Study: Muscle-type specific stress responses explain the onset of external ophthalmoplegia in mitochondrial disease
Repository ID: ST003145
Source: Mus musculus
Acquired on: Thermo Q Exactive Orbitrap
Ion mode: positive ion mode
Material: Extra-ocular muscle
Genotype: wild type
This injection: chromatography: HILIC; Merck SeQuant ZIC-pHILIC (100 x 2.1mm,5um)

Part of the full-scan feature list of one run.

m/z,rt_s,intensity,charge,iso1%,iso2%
59.061,330,2.8e6,-,-,-
139.050,337,2.4e6,-,-,-
317.100,337,2.1e6,1,14,-
258.170,338,4.6e6,1,16,-
136.062,342,5.7e7,1,5,-
59.061,342,3.4e6,-,-,-
114.066,344,7.8e6,-,-,-
230.248,346,1.3e7,-,-,-
114.066,347,2.6e7,1,7,-
59.061,347,3.8e6,-,-,-
83.060,349,2.8e6,-,-,-
83.060,354,2.6e6,-,-,-
114.066,358,1.5e8,1,5,-
59.061,358,4.9e6,-,-,-
118.086,359,1.4e7,-,-,-
74.096,359,5.0e6,-,-,-
83.060,359,2.9e6,-,-,-
227.125,360,2.1e7,1,8,-
115.069,360,6.6e6,1,2,-
158.118,361,2.1e6,-,-,-
218.139,365,2.2e7,1,11,-
104.071,366,2.0e6,-,-,-
158.118,368,5.3e6,1,10,-
166.086,370,2.5e7,-,-,-
115.070,371,2.3e6,-,-,-
158.118,374,6.1e6,-,-,-
59.061,374,5.8e6,-,-,-
229.155,377,6.6e7,1,11,1
166.086,380,1.3e8,1,9,-
120.081,380,2.0e7,1,10,-
101.060,382,2.1e6,1,9,39
446.219,384,3.5e6,1,22,4
74.096,385,4.6e6,-,-,-
137.081,386,2.8e7,1,5,1
59.061,386,6.3e6,-,-,-
119.070,386,5.4e6,1,7,-
104.071,386,4.7e6,-,-,-
154.107,386,4.4e6,-,-,-
59.061,388,6.9e6,-,-,-
330.060,388,2.6e6,1,10,-
104.071,391,4.6e6,1,5,-
138.049,395,4.0e6,-,-,-
83.060,395,2.8e6,-,-,-
302.125,397,2.1e6,1,11,-
202.216,401,7.2e6,-,-,-
138.043,401,3.3e6,-,-,-
175.002,401,3.0e6,1,6,8
159.028,401,2.0e6,-,-,-
137.046,404,2.2e8,1,6,-
61.040,404,1.1e7,-,-,-
118.086,406,1.3e7,-,-,-
273.084,406,5.9e6,1,11,-
74.096,406,5.1e6,1,4,-
83.060,406,2.9e6,-,-,-
144.102,406,2.8e6,-,-,-
59.061,407,1.0e7,-,-,-
61.040,408,5.2e7,-,-,-
59.061,409,1.1e7,-,-,-
61.040,413,1.1e8,1,1,-
61.040,414,9.9e7,1,1,-
144.102,414,1.0e7,-,-,-
74.096,415,4.6e6,-,-,-
61.040,416,1.1e8,1,0,-
121.072,416,9.9e6,1,2,-
102.066,416,3.3e6,1,4,-
61.040,421,1.1e8,1,0,-
144.102,421,1.9e7,1,7,-
83.060,423,2.7e6,-,-,-
102.066,426,3.1e6,-,-,-
76.076,428,8.0e6,1,4,-
83.060,428,2.9e6,-,-,-
61.040,429,8.2e7,1,1,-
262.165,429,6.5e6,-,-,-
86.096,429,4.6e6,-,-,-
59.061,430,1.7e7,-,-,-
268.140,434,3.1e6,-,-,-
241.155,435,2.4e6,-,-,-
74.096,436,4.7e6,-,-,-
133.105,437,4.2e6,1,5,-
132.102,439,6.6e7,1,0,-
86.096,439,9.9e6,1,5,-
74.096,439,5.4e6,-,-,-
102.055,439,2.1e6,-,-,-
61.040,448,1.7e7,-,-,-
74.096,449,5.2e6,1,6,-
83.060,449,3.3e6,-,-,-
59.061,450,2.1e7,-,-,-
204.107,452,2.4e6,-,-,-
204.123,455,1.2e9,1,10,1
85.028,455,4.4e6,1,6,-
205.121,455,4.2e6,-,-,-
127.073,456,1.2e7,1,4,-
204.113,457,8.8e6,1,16,-
137.046,459,2.7e7,-,-,-
204.110,459,3.4e6,-,-,-
204.115,461,9.8e6,1,15,-
118.086,464,2.9e8,-,-,-
59.061,465,2.5e7,-,-,-
118.082,468,3.7e6,-,-,-
176.139,470,6.7e6,1,8,-
118.086,471,4.2e8,1,6,-
58.065,471,3.8e6,-,-,-
59.073,471,2.6e6,-,-,-
400.182,471,2.6e6,-,-,-
137.046,472,1.3e8,1,6,-
86.096,472,5.2e6,1,8,-
74.096,475,4.4e6,-,-,-
118.090,477,2.5e6,-,-,-
138.043,478,2.5e6,-,-,-
137.046,479,1.7e8,1,5,-
269.088,479,6.9e7,1,11,1
537.169,479,1.1e7,1,23,6
164.092,480,2.0e7,-,-,-
327.141,480,3.1e6,1,15,-
59.061,483,3.3e7,1,3,-
157.061,484,2.6e6,-,-,-
418.139,484,2.1e6,1,16,-
139.050,485,1.5e7,-,-,-
133.032,485,1.1e7,1,7,6
150.058,486,3.3e7,1,6,4
139.050,490,2.0e7,1,6,-
59.061,491,4.1e7,-,-,-
222.125,491,2.6e6,1,9,-
104.071,493,3.8e6,-,-,-
132.102,494,7.5e6,-,-,-
59.061,495,5.0e7,-,-,-
333.076,495,3.5e7,1,22,3
201.052,497,6.4e6,1,7,-
138.055,497,3.4e6,-,-,-
248.149,498,5.2e7,1,11,1
59.061,498,4.7e7,1,3,-
83.060,499,2.8e6,-,-,-
74.096,500,5.1e6,-,-,-
59.061,502,5.3e7,1,2,-
174.185,504,8.8e6,-,-,-
59.061,506,5.8e7,-,-,-
473.178,506,3.6e6,1,20,4
83.060,506,2.8e6,-,-,-
205.097,508,1.8e7,1,11,-
138.055,509,6.0e7,1,8,-
188.071,509,1.1e7,1,11,1
59.061,512,6.4e7,-,-,-
104.071,512,6.2e6,-,-,-
59.061,516,6.1e7,-,-,-
171.113,519,3.7e6,-,-,-
59.061,521,6.2e7,1,3,-
83.060,522,2.8e6,1,7,-
59.061,523,6.7e7,1,3,-
244.093,525,8.8e6,1,10,-
224.128,525,4.8e6,1,13,-
116.107,525,3.9e6,-,-,-
487.179,526,5.9e6,1,19,3
112.051,527,2.2e6,1,6,-
59.061,528,5.9e7,1,0,-
104.071,528,1.3e7,1,5,1
72.081,529,3.7e6,-,-,-
59.061,532,6.1e7,-,-,-
58.065,533,4.2e6,-,-,-
83.060,536,3.2e6,-,-,-
118.086,538,8.9e7,1,5,1
116.107,538,8.0e7,-,-,-
119.090,538,5.0e6,1,3,-
58.065,539,1.3e7,1,3,-
72.081,541,1.6e7,-,-,-
198.124,541,3.1e6,1,12,-
194.085,541,2.5e6,1,10,-
83.060,542,2.9e6,-,-,-
116.107,543,1.2e8,-,-,-
130.086,545,1.2e7,1,7,-
99.080,545,3.6e6,1,8,-
58.065,546,1.3e7,1,4,-
59.061,547,4.9e7,-,-,-
117.110,547,7.9e6,1,3,-
99.080,548,3.3e6,1,8,-
116.071,549,8.7e6,-,-,-
134.118,549,2.4e6,1,7,-
59.061,552,4.6e7,1,2,-
170.092,552,1.7e7,1,7,1
83.060,552,2.9e6,-,-,-
70.065,554,7.7e6,-,-,-
59.061,556,4.6e7,1,3,-
160.097,557,7.9e6,1,7,-
116.071,559,2.4e8,1,6,1
70.065,561,1.8e7,1,4,-
116.067,561,2.5e6,-,-,-
198.089,561,2.3e6,1,6,-
83.060,563,3.0e6,-,-,-
267.137,563,2.7e6,1,10,4
327.158,563,2.4e6,1,14,5
59.061,564,4.1e7,-,-,-
204.123,566,1.5e7,-,-,-
74.096,566,8.6e6,-,-,-
202.180,566,8.3e6,1,11,-
137.046,566,5.5e6,-,-,-
268.104,566,3.7e6,-,-,-
123.055,566,2.8e6,-,-,-
59.061,567,2.7e7,-,-,-
116.107,568,2.0e7,-,-,-
58.065,568,2.8e6,-,-,-
104.071,569,4.2e6,-,-,-
